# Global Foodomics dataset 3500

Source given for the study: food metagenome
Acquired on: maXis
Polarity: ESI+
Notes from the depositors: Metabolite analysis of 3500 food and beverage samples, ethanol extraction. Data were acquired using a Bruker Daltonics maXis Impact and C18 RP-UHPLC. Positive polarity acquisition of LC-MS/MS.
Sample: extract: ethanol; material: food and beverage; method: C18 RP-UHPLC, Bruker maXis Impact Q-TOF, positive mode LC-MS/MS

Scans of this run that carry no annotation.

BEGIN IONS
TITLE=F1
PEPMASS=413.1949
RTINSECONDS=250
211.0892 100
143.0267 66
239.0846 36
413.1976 32
175.1190 24
212.0916 15
158.0913 11
126.0008 10
209.0838 7
98.0050 6
112.0218 6
145.0219 6
295.0576 5
241.0764 5
223.0980 5
117.0749 5
130.0976 5
155.0266 4
123.0407 4
84.0811 4
123.0818 4
111.0416 4
END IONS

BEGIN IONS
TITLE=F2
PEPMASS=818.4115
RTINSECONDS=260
203.1022 100
431.1967 43
289.1545 35
388.2235 30
261.1601 22
262.1612 10
432.1997 8
229.1017 7
204.1049 7
485.2781 7
389.2283 6
230.1047 5
334.1397 4
486.2775 4
616.3158 4
193.0861 4
229.1525 4
153.1024 3
197.1274 3
431.1590 3
459.2108 3
393.1765 3
END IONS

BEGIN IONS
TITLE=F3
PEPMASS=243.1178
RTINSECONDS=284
130.0322 100
86.0070 21
123.0829 10
105.0683 9
153.0248 7
109.0659 6
157.0161 6
81.0717 5
145.1025 5
97.0656 5
149.0966 5
143.0024 5
137.0918 5
185.1089 5
END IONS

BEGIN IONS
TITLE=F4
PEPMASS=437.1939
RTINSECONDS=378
437.1954 100
123.0414 8
303.1190 7
251.0884 7
193.0822 6
267.1180 6
179.0697 5
119.0826 5
153.0228 4
253.1427 4
237.1068 4
169.0841 4
219.0951 4
209.0753 4
207.1001 4
123.0827 4
435.2636 3
97.0635 3
197.0497 3
233.1123 3
161.0101 3
END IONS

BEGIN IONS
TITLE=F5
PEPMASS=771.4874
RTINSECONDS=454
771.4841 100
123.0401 16
184.0728 15
253.1048 6
251.1235 6
197.0762 6
137.0567 6
309.1260 5
397.1783 5
221.1160 5
441.2156 5
195.0989 5
237.1109 5
411.1992 4
179.1051 4
223.0925 4
237.1506 4
181.0835 4
193.0847 4
311.1475 4
409.1835 4
123.0806 4
END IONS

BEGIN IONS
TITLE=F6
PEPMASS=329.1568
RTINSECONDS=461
166.9846 100
197.0771 15
310.3092 11
123.0394 10
109.0986 10
109.0642 9
181.0804 9
125.0948 9
99.0430 6
107.0869 5
123.0823 5
124.0493 5
243.0546 5
97.0655 5
255.1178 5
169.0902 5
123.0100 5
173.1331 5
179.0672 5
141.0895 5
171.1192 5
139.0043 4
END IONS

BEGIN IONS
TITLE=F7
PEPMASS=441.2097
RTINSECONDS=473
123.0402 100
237.1086 52
197.0781 40
209.0804 37
95.0863 26
123.0798 23
164.0800 23
175.1494 21
137.0588 21
177.0884 21
195.0987 20
211.0946 19
251.1240 19
181.0830 19
121.0607 19
253.1024 17
163.1471 17
179.1069 17
193.0795 16
267.1160 16
183.0580 15
179.0674 15
END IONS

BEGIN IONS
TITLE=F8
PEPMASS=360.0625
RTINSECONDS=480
360.0623 100
224.0396 56
257.0229 40
358.3679 10
225.0452 9
258.0228 9
165.9788 6
259.0176 5
124.0206 5
181.0822 5
209.0800 5
237.0441 4
109.1019 4
107.0885 4
139.1100 3
226.0487 3
END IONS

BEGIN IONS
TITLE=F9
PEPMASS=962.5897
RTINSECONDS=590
962.5885 100
683.3561 8
681.3393 8
123.0419 6
137.0575 5
682.3503 4
267.1188 4
197.0773 4
181.0837 4
311.1506 3
123.0802 3
251.1237 3
177.0874 3
237.1112 3
211.0937 3
209.0787 3
223.0926 3
622.0189 3
799.5222 3
179.0669 3
399.2041 3
369.1890 3
END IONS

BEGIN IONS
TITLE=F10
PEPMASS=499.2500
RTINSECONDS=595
123.0405 100
237.1116 62
197.0781 49
181.0828 45
209.0773 42
193.0820 38
179.0677 37
137.0570 37
195.0980 35
255.1191 34
223.0957 29
295.1505 28
123.0801 27
121.0621 25
293.1367 23
163.0711 23
497.2695 22
309.1324 22
311.1459 21
97.0644 20
251.1224 17
137.0931 17
END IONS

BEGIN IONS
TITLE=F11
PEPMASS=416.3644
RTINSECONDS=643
151.0749 100
150.0674 54
416.3645 44
191.1061 35
152.0793 20
177.0903 10
122.0717 7
163.0749 6
123.0792 6
149.0954 4
113.0601 3
135.0807 3
123.0400 3
163.1102 3
192.1075 3
97.0647 3
205.1216 3
187.1114 3
153.0838 2
107.0859 2
165.0899 2
END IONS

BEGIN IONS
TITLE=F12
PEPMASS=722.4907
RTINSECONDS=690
551.3288 100
495.2663 93
607.3915 85
663.4532 54
608.3947 39
552.3320 35
496.2695 29
664.4573 27
685.4356 20
439.2037 17
553.3357 8
609.3992 8
665.4612 6
497.2721 5
440.2054 5
686.4420 4
END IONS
